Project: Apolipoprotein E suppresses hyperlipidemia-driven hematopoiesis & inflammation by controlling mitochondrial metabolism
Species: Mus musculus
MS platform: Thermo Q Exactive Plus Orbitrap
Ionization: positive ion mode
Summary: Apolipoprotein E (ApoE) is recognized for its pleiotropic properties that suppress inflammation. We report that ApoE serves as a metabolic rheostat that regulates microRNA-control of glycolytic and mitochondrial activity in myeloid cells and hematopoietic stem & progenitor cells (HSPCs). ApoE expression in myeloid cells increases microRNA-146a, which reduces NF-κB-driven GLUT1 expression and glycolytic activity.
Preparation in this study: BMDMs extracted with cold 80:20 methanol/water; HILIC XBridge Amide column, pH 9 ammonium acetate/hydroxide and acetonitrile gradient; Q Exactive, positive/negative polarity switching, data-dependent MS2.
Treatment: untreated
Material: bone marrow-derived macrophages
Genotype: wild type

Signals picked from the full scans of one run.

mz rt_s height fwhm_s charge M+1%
338.2171 207 1.6e5 13 - -
124.0870 207 1.6e5 15 - -
388.3053 207 1.4e5 10 - -
197.1173 207 1.4e5 8 - -
113.0961 207 1.4e5 12 - -
183.1018 207 1.2e5 12 - -
297.2055 207 1.1e5 10 - -
265.1648 208 1.3e6 10 - -
144.9822 208 1.0e6 18 - -
284.2067 208 8.7e5 8 - -
186.1488 208 7.8e5 8 - -
234.1492 208 6.1e5 8 - -
146.9803 208 5.2e5 18 - -
435.2354 208 4.3e5 7 - -
370.2796 208 3.6e5 7 - -
173.1285 208 3.6e5 219 - -
336.2015 208 3.4e5 12 - -
94.0526 208 2.9e5 27 - -
370.3314 208 2.9e5 8 - -
74.0965 208 2.8e5 36 - -
280.1751 208 2.0e5 13 - -
381.2035 208 1.8e5 12 - -
329.1360 208 1.6e5 12 - -
136.0619 208 1.6e5 18 - -
395.2187 208 1.5e5 10 - -
232.1544 208 1.5e5 7 - -
381.1678 208 1.5e5 10 - -
255.1584 208 1.5e5 8 - -
315.2165 208 1.3e5 7 - -
175.1329 210 1.1e6 8 - -
117.0910 210 9.9e5 8 - -
191.1278 210 9.8e5 8 - -
208.1543 210 9.4e5 7 - -
575.3087 210 7.8e5 8 - -
233.1747 210 6.7e5 7 - -
414.3059 210 5.4e5 8 - -
62.7953 210 4.8e5 8 - -
264.1810 210 4.6e5 8 - -
458.3323 210 4.6e5 7 - -
479.2611 210 4.4e5 7 - -
229.0840 210 3.7e5 8 - -
247.1669 210 3.5e5 23 - -
321.2634 210 2.9e5 18 - -
141.0910 210 2.5e5 20 - -
292.1754 210 2.5e5 12 - -
402.2848 210 2.0e5 15 - -
367.1881 210 1.9e5 10 - -
288.2530 210 1.8e5 10 - -
416.3010 210 1.7e5 12 - -
84.0574 210 1.5e5 16 - -
100.0757 210 1.2e5 8 - -
228.1597 212 7.8e5 13 - -
210.1489 212 7.6e5 10 - -
172.1332 212 6.0e5 12 - -
289.1244 212 5.1e5 12 - -
196.1696 212 4.7e5 7 - -
502.3587 212 4.6e5 7 - -
214.1440 212 4.4e5 7 - -
309.2379 212 4.2e5 7 - -
251.1639 212 3.9e5 7 - -
304.1752 212 3.7e5 13 - -
360.2743 212 3.3e5 12 - -
120.9663 212 3.3e5 20 - -
344.2795 212 3.2e5 10 - -
158.1176 212 3.2e5 16 - -
299.2217 212 2.6e5 8 - -
351.1934 212 2.1e5 16 - -
374.2535 212 2.0e5 12 - -
382.2434 212 2.0e5 7 - -
388.2691 212 1.7e5 13 - -
248.1858 212 1.7e5 15 - -
250.1420 212 1.4e5 8 - -
882.5950 213 1.1e6 8 1 61
884.6081 213 1.1e6 10 1 60
886.6287 213 8.7e5 7 - -
848.6501 213 8.4e5 7 - -
870.6198 213 6.2e5 8 - -
400.2908 213 5.7e5 7 - -
312.2382 213 5.1e5 8 - -
346.2588 213 4.9e5 16 - -
436.1964 213 4.7e5 12 - -
419.1698 213 4.2e5 15 - -
517.4732 213 4.2e5 7 - -
295.2116 213 3.5e5 7 - -
239.1758 213 3.4e5 10 - -
266.1152 213 2.4e5 10 - -
86.0964 213 2.3e5 28 - -
862.6313 215 1.6e6 8 1 54
844.6028 215 1.5e6 8 1 37
864.6451 215 1.2e6 8 1 58
868.6041 215 5.5e5 15 1 42
850.6660 215 5.4e5 8 - -
806.6035 215 5.2e5 8 - -
531.4884 215 3.3e5 7 - -
88.5093 215 2.4e5 8 - -
350.2173 215 1.6e5 11 - -
88.2872 217 1.5e6 8 - -
85.3965 217 1.5e6 7 - -
90.0644 217 1.4e6 8 - -
88.4002 217 1.4e6 7 - -
